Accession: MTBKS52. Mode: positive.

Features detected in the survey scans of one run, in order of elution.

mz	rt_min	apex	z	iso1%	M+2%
389.174	7.58	2.7e1	-	-	-
768.306	7.59	9.1e0	-	-	-
125.094	7.59	9.1e0	-	-	-
610.302	7.59	6.1e0	-	-	-
130.967	7.59	3.8e1	-	-	-
113.966	7.60	4.4e1	-	-	-
128.952	7.60	4.1e1	-	-	-
111.517	7.60	1.1e1	-	-	-
507.377	7.61	2.5e1	-	-	-
603.330	7.64	4.7e1	-	-	-
121.104	7.64	3.1e1	-	-	-
196.144	7.64	2.9e1	-	-	-
596.321	7.64	2.9e1	-	-	-
150.136	7.64	1.2e1	-	-	-
763.290	7.64	7.1e0	-	-	-
272.092	7.65	2.1e1	-	-	-
487.239	7.66	4.3e1	1	43	-
237.152	7.66	4.0e1	-	-	-
121.102	7.66	3.7e1	-	-	-
452.230	7.66	3.6e1	-	-	-
105.073	7.66	3.3e1	-	-	-
198.156	7.66	2.3e1	-	-	-
151.115	7.66	1.2e1	-	-	-
184.987	7.66	1.1e1	-	-	-
620.302	7.66	7.1e0	-	-	-
113.098	7.67	1.3e1	-	-	-
489.251	7.67	1.3e1	-	-	-
109.104	7.67	1.3e1	-	-	-
440.197	7.67	1.1e1	-	-	-
369.010	7.67	1.0e1	-	-	-
114.974	7.67	6.1e0	-	-	-
259.200	7.68	8.5e0	-	-	-
133.106	7.69	4.8e1	-	-	-
141.966	7.69	3.9e1	-	-	-
268.082	7.69	3.8e1	-	-	-
128.955	7.69	3.1e1	-	-	-
147.116	7.69	1.1e1	-	-	-
750.316	7.70	2.5e1	-	-	-
752.324	7.71	1.7e1	-	-	-
268.089	7.72	3.5e1	-	-	-
